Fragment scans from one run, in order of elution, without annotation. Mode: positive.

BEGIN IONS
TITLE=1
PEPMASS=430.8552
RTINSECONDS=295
130.0518 9
152.0938 8
159.1192 13
169.0988 13
171.0850 7
176.0937 14
187.1070 15
216.9000 8
234.9097 47
245.0793 8
248.0456 7
252.0540 8
252.9183 39
270.9282 100
286.1390 10
288.9372 11
318.1805 10
331.1615 9
347.1859 7
350.8910 13
388.6944 7
396.1061 8
END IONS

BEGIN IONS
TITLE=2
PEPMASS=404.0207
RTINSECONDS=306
112.0507 100
113.0554 9
130.0860 10
136.0800 11
148.0618 8
155.0828 15
162.0918 8
183.0914 9
191.0567 10
226.1178 11
227.0996 17
228.1512 9
232.1253 9
243.0177 8
244.1230 9
262.1276 9
289.1494 15
292.1690 13
301.1545 17
307.1413 8
308.1664 8
314.1358 10
END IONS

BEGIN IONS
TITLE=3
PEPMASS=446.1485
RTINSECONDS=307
135.0305 7
152.0566 100
159.0673 4
164.0569 6
171.0751 7
176.0598 7
185.0918 6
194.0661 25
218.0693 11
219.0626 5
225.1004 6
234.8870 4
236.0795 8
242.0675 5
267.8802 14
268.8889 6
278.0901 17
283.0229 5
285.9010 7
296.0971 19
314.1081 37
389.1889 6
END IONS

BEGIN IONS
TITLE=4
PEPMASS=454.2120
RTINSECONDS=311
99.0996 8
127.0809 11
128.0732 10
136.0750 21
171.0759 41
189.0866 15
225.1180 9
245.1289 57
246.1252 9
247.1423 8
268.1339 19
273.1248 42
275.1361 34
286.1388 39
319.1591 8
370.1740 100
371.1805 25
372.1739 13
382.1804 11
400.1907 30
418.1975 16
451.2102 9
END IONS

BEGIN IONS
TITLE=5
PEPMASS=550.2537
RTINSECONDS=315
207.1069 38
209.1276 68
210.1263 16
243.0892 14
292.1684 21
295.0939 12
304.1634 42
305.1617 13
333.1577 15
352.1874 16
370.1994 13
394.1967 18
399.9838 11
436.2128 13
451.2160 12
496.2258 33
497.2387 24
514.2414 100
515.2432 24
516.2549 14
532.2523 12
550.2553 11
END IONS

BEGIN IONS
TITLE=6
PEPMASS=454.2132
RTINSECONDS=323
136.0743 11
169.0974 10
171.0820 8
195.0754 5
217.1310 6
245.1291 100
246.1320 7
247.1354 7
273.1213 28
274.1171 6
275.1399 31
286.1353 15
343.1693 9
358.1828 7
370.1754 88
371.1833 9
382.1720 10
400.1827 32
401.1910 7
418.1992 8
436.2074 11
454.2108 5
END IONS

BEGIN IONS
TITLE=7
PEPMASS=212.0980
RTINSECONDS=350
120.0857 6
125.0715 100
125.9980 6
126.0769 7
130.9227 7
132.9438 5
138.1271 5
148.9399 5
153.0655 7
166.9469 5
176.1005 6
182.0998 5
183.1445 6
184.9576 7
186.0674 10
188.9217 5
195.0757 32
196.1067 5
202.9619 9
204.9480 8
207.9791 5
END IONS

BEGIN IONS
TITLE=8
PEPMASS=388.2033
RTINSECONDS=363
112.0509 12
125.0694 13
155.0381 9
162.0657 24
176.9978 8
179.1194 41
181.1342 18
207.1165 23
209.1297 100
211.1438 16
238.1556 71
288.0465 9
294.1860 13
304.1656 36
305.1673 12
306.1774 34
307.1843 9
318.1750 12
334.1817 8
336.1951 11
354.1937 9
388.2071 10
END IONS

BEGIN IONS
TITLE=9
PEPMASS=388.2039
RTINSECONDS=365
112.0514 25
125.0725 17
162.0661 20
179.1168 39
180.1228 7
181.1328 21
183.1485 6
207.1122 22
209.1276 91
210.1274 29
211.1460 25
228.1693 6
238.1540 100
239.1604 16
282.1805 6
288.0396 6
304.1680 44
305.1603 8
306.1781 18
307.0489 8
318.1832 8
388.2068 12
END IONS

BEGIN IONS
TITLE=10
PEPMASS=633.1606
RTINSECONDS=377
98.0351 4
136.0616 92
137.0675 2
227.0632 2
233.0968 3
235.1082 3
268.1032 100
268.1747 2
269.1076 29
299.1020 2
332.8956 2
339.1924 3
374.6935 3
388.7386 3
401.1910 3
407.1826 3
437.8446 2
511.9633 4
550.2175 4
554.2383 2
580.2203 3
598.2863 2
END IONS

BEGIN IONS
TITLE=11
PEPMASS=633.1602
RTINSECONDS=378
116.8497 2
127.0853 3
136.0619 71
137.0582 6
185.1230 2
230.1158 2
253.1212 3
264.0975 2
268.1040 100
269.1052 10
270.1060 4
281.1026 3
288.0864 2
357.2131 3
370.0914 3
388.1761 3
440.9587 3
471.2043 3
474.0875 3
490.2006 3
490.7128 4
573.9824 2
END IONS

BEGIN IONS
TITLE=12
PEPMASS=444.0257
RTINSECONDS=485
95.0863 8
127.9915 7
140.9822 8
142.9433 8
145.0567 7
152.0560 100
153.0730 10
172.9479 11
205.0009 7
226.1141 8
236.1097 8
237.9532 9
253.1196 7
255.9590 10
313.1459 8
318.9560 9
329.1617 8
332.1631 7
354.1755 7
362.9802 8
363.9585 9
400.2420 8
END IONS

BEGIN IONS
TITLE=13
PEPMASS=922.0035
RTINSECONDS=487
109.0629 8
120.9694 7
155.0780 7
226.1548 8
263.0941 6
315.0310 7
325.1347 8
401.2336 6
419.0685 7
550.2112 8
637.0887 6
653.2275 8
672.9357 8
708.2053 8
726.6005 10
747.9818 8
819.6906 6
826.2902 7
839.4826 7
870.2012 10
911.0700 7
922.0101 100
END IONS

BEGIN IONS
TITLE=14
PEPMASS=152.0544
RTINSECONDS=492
95.0159 9
98.0381 11
100.0506 7
107.0343 12
107.0559 9
108.0411 8
110.0353 91
128.0421 23
134.0455 15
135.0304 100
136.0164 13
152.0558 32
END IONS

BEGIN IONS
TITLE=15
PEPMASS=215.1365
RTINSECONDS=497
97.0780 6
98.0576 8
112.0357 6
125.0714 100
126.0772 13
127.0613 6
130.0665 6
132.0540 6
133.0806 12
136.0619 10
142.0646 6
144.1039 6
149.1037 7
157.0872 9
158.0659 7
158.0827 11
160.1022 7
169.1298 9
170.0300 6
171.0964 6
173.1064 32
195.0744 8
END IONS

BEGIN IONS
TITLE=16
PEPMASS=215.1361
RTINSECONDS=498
100.0950 6
103.0559 9
107.0622 6
109.0732 7
115.0535 7
116.0556 6
125.0712 100
126.0694 7
130.0885 6
133.0759 8
142.0629 6
158.0712 6
162.0662 7
167.0750 7
172.0634 7
173.1021 28
174.1094 9
180.1299 7
195.0742 9
198.1054 6
205.1050 10
212.0437 9
END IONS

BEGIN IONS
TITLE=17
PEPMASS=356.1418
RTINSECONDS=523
102.0533 6
112.0695 6
115.0892 6
120.0793 8
130.0468 14
135.0329 6
147.0908 37
148.0573 8
152.0555 35
153.0424 6
169.1298 6
178.0676 10
180.1270 6
181.0962 100
182.0993 11
183.1489 8
209.0920 36
217.0874 9
227.1019 10
238.1005 6
244.1276 8
245.1115 16
END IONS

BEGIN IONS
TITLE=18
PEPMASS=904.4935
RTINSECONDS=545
211.1425 54
235.1077 34
263.1038 39
264.1075 20
324.2283 21
348.0733 33
380.1582 61
410.1719 76
411.1768 31
441.3105 83
590.3003 23
620.3088 34
733.3976 33
742.4529 21
820.4686 36
821.4625 20
850.4773 100
851.4704 50
852.4708 22
868.4782 22
886.4985 24
904.5056 36
END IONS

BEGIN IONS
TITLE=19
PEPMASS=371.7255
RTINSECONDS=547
118.0874 14
120.0791 30
127.0858 38
155.0811 100
183.1481 79
186.1042 17
195.1454 25
211.1479 39
217.1348 50
223.1476 22
224.1436 13
245.1268 26
252.1369 14
256.1480 16
268.1664 16
274.1547 37
284.1385 98
285.1432 13
302.1494 32
303.1508 9
330.2209 8
370.2141 29
END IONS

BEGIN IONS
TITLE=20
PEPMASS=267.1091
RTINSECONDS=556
111.0705 5
134.0508 10
136.0616 5
141.0666 6
142.0453 6
149.0279 5
150.0546 5
153.0591 6
154.0627 5
155.0782 5
160.0801 5
165.0210 17
166.0189 5
182.0485 100
184.0448 8
211.1459 6
220.0859 5
223.1334 5
230.1714 6
231.0688 12
237.1604 5
248.0970 8
END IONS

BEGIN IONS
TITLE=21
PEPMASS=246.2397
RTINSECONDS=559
98.0510 3
98.0854 2
106.0845 12
120.0792 5
120.1084 2
139.1106 2
154.0722 18
154.9742 2
156.0482 2
158.0301 2
167.0467 3
171.0893 2
172.1051 3
188.9126 2
199.0942 2
202.2151 8
211.0748 2
217.1327 4
228.1171 4
228.2342 11
229.2381 4
246.2426 100
END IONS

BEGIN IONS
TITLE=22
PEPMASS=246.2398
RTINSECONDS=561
98.0535 10
106.0920 7
111.0428 4
120.0794 61
121.0665 5
126.0766 7
137.0665 4
152.0638 5
153.0647 23
154.0721 100
155.0740 10
158.0779 5
172.1092 28
184.2059 4
187.1135 5
202.2077 5
217.1311 16
220.0946 5
228.2328 13
230.1372 8
244.2045 5
246.2421 75
END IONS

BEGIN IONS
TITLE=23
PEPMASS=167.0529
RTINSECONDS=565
101.0338 5
103.0545 22
115.0044 11
118.0302 7
120.0785 41
133.0124 30
134.0164 14
149.0433 18
151.0246 100
153.0246 13
155.0992 5
167.0564 8
END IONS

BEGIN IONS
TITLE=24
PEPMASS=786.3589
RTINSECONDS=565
185.0940 4
213.0865 61
214.0882 5
229.1538 100
230.1562 14
238.1190 3
247.1091 6
256.1297 4
284.1241 27
285.1284 3
300.1909 6
335.1689 2
372.1539 3
487.1818 31
488.1832 7
512.2706 10
513.2711 3
530.2249 3
558.2193 11
559.2189 4
END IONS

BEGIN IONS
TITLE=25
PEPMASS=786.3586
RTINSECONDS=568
120.0831 4
141.1000 3
169.0951 4
213.0863 68
214.0871 6
217.0750 3
229.1534 100
230.1570 14
247.1105 7
248.1104 4
266.1135 6
284.1243 23
285.1206 4
300.1912 8
361.1938 3
441.1700 4
487.1836 26
488.1926 5
512.2706 12
513.2734 4
558.2189 13
559.2318 3
END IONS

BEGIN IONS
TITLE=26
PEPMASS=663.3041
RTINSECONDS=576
133.0846 2
136.0742 3
173.0937 2
182.1017 3
213.0952 2
229.1567 5
234.0842 2
288.1557 2
299.1486 2
370.1235 2
376.1828 2
392.2147 2
396.2297 1
411.2158 2
493.1974 4
550.2305 3
560.2798 12
561.2768 2
588.2854 2
606.2896 6
623.2075 2
663.3096 100
END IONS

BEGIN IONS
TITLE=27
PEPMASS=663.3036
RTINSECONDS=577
136.0739 60
159.0885 85
173.0883 55
188.0688 56
229.1237 56
229.1496 74
231.0741 50
244.1390 69
245.0931 47
273.1500 51
284.0788 67
286.1629 53
287.1060 51
318.1456 62
328.2201 58
369.1591 51
406.1166 47
560.2875 100
606.2909 71
608.2996 51
622.0056 68
634.7625 48
END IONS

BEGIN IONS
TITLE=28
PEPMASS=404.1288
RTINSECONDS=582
97.0242 6
115.0396 3
120.0812 5
136.0615 100
137.0020 6
137.0662 12
152.1126 3
164.9944 17
211.1445 5
213.0130 9
231.1189 6
243.1239 3
244.1227 6
250.0940 4
269.0768 3
273.1211 7
278.1880 4
291.0685 3
307.1484 4
308.1518 7
374.1687 3
404.1281 3
END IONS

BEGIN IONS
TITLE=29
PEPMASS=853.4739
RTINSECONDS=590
183.1488 100
211.1466 40
217.1327 12
229.1580 19
231.1656 13
244.1303 11
266.1125 21
324.2244 25
385.1838 49
386.2000 16
413.1792 76
414.1876 14
416.1251 11
441.3057 30
510.2288 26
511.2407 16
529.2229 12
595.3333 46
596.3255 12
623.3262 44
624.3140 17
736.4050 20
END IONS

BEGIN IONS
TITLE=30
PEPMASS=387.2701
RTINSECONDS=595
102.0529 5
108.0572 7
125.0610 6
157.1477 9
178.1188 51
179.1189 12
191.0993 5
191.1210 7
194.1434 6
195.1136 5
196.1357 6
197.1374 7
203.0508 7
204.1185 6
205.1308 100
206.1302 13
207.1362 9
219.1138 9
227.1385 6
241.0808 8
385.1307 6
385.2182 7
END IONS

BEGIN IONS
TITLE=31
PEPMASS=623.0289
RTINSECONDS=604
247.9359 4
289.9461 6
290.9257 4
329.9568 4
331.9526 10
349.9600 4
351.9594 9
393.9683 18
395.9657 4
413.9776 13
415.9734 13
455.9879 16
457.9844 7
475.9914 18
477.9874 35
478.9850 4
540.0049 86
541.0058 8
558.0169 25
623.0294 100
END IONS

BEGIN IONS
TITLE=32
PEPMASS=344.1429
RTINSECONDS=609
95.0886 6
96.9991 5
113.0309 10
113.1087 12
115.0521 4
136.0595 4
140.0765 5
141.1027 42
155.1215 4
163.0326 4
163.1112 4
169.1004 4
183.1864 3
186.0715 4
196.0479 3
211.1044 15
227.0974 3
230.0951 3
240.2314 100
241.2390 20
253.1550 3
260.2032 3
END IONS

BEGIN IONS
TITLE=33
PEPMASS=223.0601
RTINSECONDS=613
106.0691 25
107.0841 19
111.0802 19
124.0620 19
124.1219 24
135.0488 23
137.0704 84
165.1068 23
169.0256 19
169.0809 29
178.1503 21
178.9048 19
181.1324 74
182.9618 26
190.9998 41
191.0486 25
207.0247 22
207.0791 19
207.1118 24
208.0132 21
209.0062 100
210.9827 18
END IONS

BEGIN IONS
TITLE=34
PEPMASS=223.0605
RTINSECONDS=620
130.0702 27
137.0090 17
137.0947 13
150.0414 11
151.0298 17
152.0584 13
155.0809 15
162.9795 11
169.0343 17
176.0677 12
178.9772 13
179.0693 14
186.0025 14
189.0171 14
190.9979 100
191.9985 55
199.1336 16
207.0304 73
208.0332 54
209.0116 63
209.1296 17
210.0140 16
END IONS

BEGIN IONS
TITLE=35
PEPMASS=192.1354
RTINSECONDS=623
95.0513 7
98.0986 5
100.0759 6
107.0461 6
107.0752 7
108.0638 7
109.0662 5
118.0538 5
119.0481 100
120.0523 16
131.0721 4
135.0469 13
142.9896 5
149.0722 5
164.0735 4
169.1010 7
178.1242 4
184.9911 5
192.1361 15
END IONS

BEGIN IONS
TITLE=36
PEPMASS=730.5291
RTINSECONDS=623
111.1147 5
162.0745 5
170.0490 5
184.0305 5
186.0669 6
213.1704 5
257.1012 5
265.2493 6
292.1599 5
294.2834 8
326.1300 7
353.1766 6
369.1840 5
377.1101 6
388.1408 6
404.1290 5
432.1906 5
589.5186 100
590.5225 19
591.4971 5
591.5365 11
592.5422 5
END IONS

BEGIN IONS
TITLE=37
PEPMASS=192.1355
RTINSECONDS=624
106.0641 7
107.0509 21
109.0701 7
109.0776 11
119.0477 100
120.0105 9
120.0532 27
132.0773 6
135.0454 21
137.0907 5
137.1049 7
138.0812 7
146.0860 5
147.0553 7
147.0757 8
149.0926 6
150.1040 6
156.9556 6
161.0697 7
163.0939 8
END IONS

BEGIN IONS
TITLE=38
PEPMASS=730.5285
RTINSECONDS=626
121.0994 5
135.1147 6
153.1250 7
183.0809 5
213.0939 5
221.0947 6
236.0750 7
244.1297 7
247.2558 7
265.2514 7
308.2935 6
312.1212 6
339.2917 9
370.2194 6
386.1496 5
495.2221 8
555.1499 5
589.5219 100
590.5191 58
591.5322 13
592.5430 10
728.2408 6
END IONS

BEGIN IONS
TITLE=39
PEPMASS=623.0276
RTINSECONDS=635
269.9340 5
287.9509 5
289.9436 7
290.9323 4
311.9474 5
331.9568 12
333.9505 5
351.9600 7
393.9704 27
395.9705 5
413.9765 18
415.9751 16
455.9856 19
457.9812 9
475.9937 27
477.9886 37
540.0059 92
541.0067 9
558.0163 30
559.0222 5
621.4193 8
623.0327 100
END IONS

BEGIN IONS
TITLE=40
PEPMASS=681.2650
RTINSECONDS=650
133.0684 5
140.0836 5
147.0773 5
197.1243 5
277.1786 6
284.1096 8
322.2478 7
366.1595 5
387.1935 6
437.1992 6
467.0192 5
497.9477 5
534.2823 6
583.2697 5
591.2808 21
592.2993 6
622.0358 7
635.2729 11
678.4623 5
679.3032 6
679.4570 13
681.2718 100
END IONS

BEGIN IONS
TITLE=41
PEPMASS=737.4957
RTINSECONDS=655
131.0351 5
201.1340 5
209.1164 5
212.0952 9
216.1280 6
310.1630 6
313.1118 6
315.1152 7
322.2182 7
376.1886 5
404.1558 7
417.1997 5
438.1986 8
463.1184 7
473.2689 7
503.2567 5
556.9794 6
577.5200 9
599.5239 6
613.2214 6
697.5069 7
737.5030 100
END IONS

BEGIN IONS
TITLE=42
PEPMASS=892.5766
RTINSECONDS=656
137.1319 6
171.0609 10
188.0931 7
206.1045 9
220.0352 11
227.1804 7
286.0594 9
326.0552 9
337.2291 6
352.1188 6
411.1903 7
452.0626 6
476.2957 6
478.7074 8
530.2305 6
567.3750 6
579.2041 6
585.0898 6
589.5208 100
590.5181 50
593.5434 6
856.5655 8
END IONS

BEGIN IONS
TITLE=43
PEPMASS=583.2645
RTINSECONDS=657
175.0872 12
187.1089 8
195.0720 6
211.1451 7
214.9721 7
216.0798 8
229.0358 8
245.1144 7
263.1938 6
279.1192 6
307.2326 6
309.1099 7
310.2381 6
320.2051 6
327.1632 6
343.1240 8
379.1719 6
452.1461 7
463.2590 7
518.1945 8
581.2269 9
583.2732 100
END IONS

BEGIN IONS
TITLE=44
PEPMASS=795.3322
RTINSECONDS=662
182.0491 5
203.0672 5
229.1506 5
276.9397 6
277.0643 5
285.1913 6
286.1011 5
311.1869 5
340.1509 5
381.2473 5
416.2259 5
432.1129 5
437.1827 5
452.1227 5
488.1606 5
659.3416 10
703.3203 6
705.3757 7
706.3702 6
749.3245 10
749.4359 5
795.3384 100
END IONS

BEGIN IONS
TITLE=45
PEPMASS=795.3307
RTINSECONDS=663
179.0700 7
181.0824 7
189.0901 11
215.1408 7
223.0661 8
251.1259 7
294.1103 8
308.1534 6
321.2294 10
381.1461 7
396.1941 6
413.2565 8
456.1842 7
457.1790 6
488.1689 7
554.1768 7
595.0792 7
688.7509 7
705.3487 8
724.3370 7
787.3618 6
795.3380 100
END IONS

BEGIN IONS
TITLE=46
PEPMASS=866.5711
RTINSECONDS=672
102.0538 7
174.0145 7
200.9970 9
220.0357 15
233.1819 7
293.1306 6
294.2740 8
304.0749 17
305.2390 7
392.1382 6
421.1088 8
426.1094 6
474.1684 6
544.3203 6
562.3123 6
563.5034 100
564.5043 59
564.7042 7
565.5168 18
566.5194 8
593.2559 6
832.5756 10
END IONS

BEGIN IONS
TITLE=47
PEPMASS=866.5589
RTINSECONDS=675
95.0844 9
123.0944 6
188.0879 10
220.0348 18
239.2287 10
265.2449 7
268.0583 6
291.1485 7
304.0909 6
496.2026 6
510.1733 6
535.2322 9
548.1404 6
549.0657 6
563.5027 100
564.5043 74
565.5161 15
567.5096 6
577.5373 7
722.3134 6
843.2831 6
849.5577 6
END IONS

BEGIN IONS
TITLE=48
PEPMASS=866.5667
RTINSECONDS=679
97.9841 4
107.0396 4
111.1148 6
133.0604 6
188.0892 10
220.0368 6
239.2330 6
286.0703 7
331.1207 4
375.1692 5
378.0147 4
387.1792 4
462.1704 4
484.4836 4
551.2057 5
553.9988 4
559.5258 5
563.5025 100
564.5045 45
565.5119 4
637.3187 4
782.5745 6
END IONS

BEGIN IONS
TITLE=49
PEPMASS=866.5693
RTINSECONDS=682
109.1035 5
152.0651 6
169.1024 4
188.0922 6
220.0410 9
239.2380 5
249.1815 4
263.0108 4
269.1573 5
286.0873 5
304.0852 10
312.2406 4
326.2068 4
340.1515 4
393.1914 4
396.2034 4
532.3057 4
563.4398 8
563.5071 100
564.5031 37
565.4907 10
866.5660 5
END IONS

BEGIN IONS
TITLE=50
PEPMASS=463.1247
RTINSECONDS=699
167.0537 5
207.0287 8
208.0300 4
223.0645 32
224.0639 8
225.0429 70
226.0438 19
227.0339 10
228.0177 3
252.1572 4
281.0527 15
282.0516 6
283.0283 8
285.0132 12
286.0075 5
287.0120 6
297.0807 7
299.0631 100
300.0632 23
301.0574 5
303.0197 4
355.0631 6
END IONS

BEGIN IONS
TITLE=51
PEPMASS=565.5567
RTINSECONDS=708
106.0513 3
121.0936 3
124.0276 3
168.1032 3
256.0351 3
267.1490 3
281.2987 8
282.2784 100
283.2785 11
284.2832 3
299.3067 14
300.3109 6
309.3246 15
310.3098 88
311.3130 9
322.3055 5
327.3409 10
328.3346 6
433.1707 3
475.2138 3
544.0980 3
562.3911 4
END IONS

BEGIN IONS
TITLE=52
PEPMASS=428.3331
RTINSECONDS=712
95.0853 54
97.1033 30
107.0558 23
110.0635 33
114.0942 23
139.1094 30
170.1552 22
172.0140 31
207.2134 29
221.1883 24
224.1028 25
235.2045 28
272.1812 24
301.2881 25
305.1600 26
319.2964 100
336.3245 32
349.8897 31
382.2300 28
395.2589 24
401.9110 25
409.1879 29
END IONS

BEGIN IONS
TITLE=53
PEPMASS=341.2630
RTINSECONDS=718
99.0720 7
107.0535 8
110.0714 7
121.0935 7
135.0105 7
135.1108 7
140.0719 8
162.1008 8
164.0322 7
172.9913 7
189.1053 7
191.0449 7
192.1036 7
193.1567 7
195.0742 7
195.1337 8
197.9955 7
251.0967 10
265.2645 8
294.1136 7
295.1646 12
341.2656 100
END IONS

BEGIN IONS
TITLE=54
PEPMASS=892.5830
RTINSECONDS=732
95.0885 6
113.0937 7
125.0697 4
188.0927 4
206.1079 6
220.0386 14
235.1092 3
247.2390 4
265.2518 4
304.0762 5
308.1749 4
326.0588 6
353.0616 4
589.5144 100
590.5214 27
591.4815 4
591.5269 14
592.5294 6
748.4850 5
808.5344 6
856.5558 4
875.5708 3
END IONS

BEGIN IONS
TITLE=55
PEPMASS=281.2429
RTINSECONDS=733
109.0994 19
134.0956 100
135.1003 25
137.0498 18
138.0509 16
170.0943 14
173.0490 14
175.0695 14
178.0894 16
183.1094 16
185.0948 14
189.1071 23
205.1878 16
207.1146 15
211.1331 36
212.1465 21
215.0226 14
235.1074 36
235.1451 16
279.0923 18
279.2299 16
281.2435 15
END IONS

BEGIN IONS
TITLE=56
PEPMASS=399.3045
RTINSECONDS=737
95.0860 4
98.0933 4
135.0498 6
138.1242 4
138.9178 4
187.1184 4
209.0565 4
209.1324 4
220.9495 4
234.1179 4
236.0688 4
269.1311 4
282.9797 5
283.2610 4
291.1682 18
303.0501 5
336.2011 5
336.2300 7
345.2455 4
397.2575 4
397.2935 4
399.3090 100
END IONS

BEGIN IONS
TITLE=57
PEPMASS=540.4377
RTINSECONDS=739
96.9230 7
123.0395 6
133.0906 13
177.1262 5
210.1268 5
225.0384 5
261.0992 5
268.9836 9
282.2800 100
283.0323 7
283.1362 5
283.2826 40
299.3010 5
312.2809 5
322.0515 5
326.1324 5
327.2041 11
349.1722 5
410.1356 8
461.2711 13
485.3345 8
537.5435 5
END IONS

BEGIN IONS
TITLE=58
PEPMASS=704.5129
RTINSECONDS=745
95.0821 6
223.0653 15
225.0363 6
251.2407 6
281.0490 6
285.0069 7
294.2835 12
299.0624 29
302.0643 7
341.2294 6
355.0677 35
356.0686 9
357.0655 14
359.0338 27
371.0955 7
372.1074 6
373.0844 10
418.9889 7
563.5027 100
564.5038 45
565.5090 16
597.2867 6
END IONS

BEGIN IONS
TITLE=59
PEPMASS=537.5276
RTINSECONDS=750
109.1006 3
123.0425 4
123.0841 3
131.0861 3
204.1308 3
253.1124 3
254.2461 3
281.2940 20
282.2785 100
283.0315 4
283.2809 18
285.0146 6
295.1115 3
299.3052 14
300.3044 5
310.3170 3
334.0307 3
376.9644 3
461.2723 9
462.2686 3
535.3986 3
535.4899 4
END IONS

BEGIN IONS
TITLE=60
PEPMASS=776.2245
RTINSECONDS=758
167.0545 9
223.0648 45
225.0419 21
226.0355 9
281.0531 16
285.0084 33
299.0602 58
300.0653 16
301.0629 9
341.0268 10
355.0696 100
356.0704 33
357.0688 24
359.0290 58
360.0301 17
371.1068 27
372.1040 10
373.0949 14
374.0763 9
415.0338 10
429.0917 22
503.1050 9
END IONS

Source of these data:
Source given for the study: Colostethus panamansis
Acquired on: maXis
Study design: Bacterial isolates cultured from the skin of Panamanian rocket frogs were extracted and profiled by LC-MS/MS to map metabolites onto a 3D frog model. Isolates come from dorsal and ventral body regions of four frogs. Controls include an R2A medium blank and pure compounds.
Extract: ethyl acetate
Medium: R2A broth
Setting: ventral skin
Project: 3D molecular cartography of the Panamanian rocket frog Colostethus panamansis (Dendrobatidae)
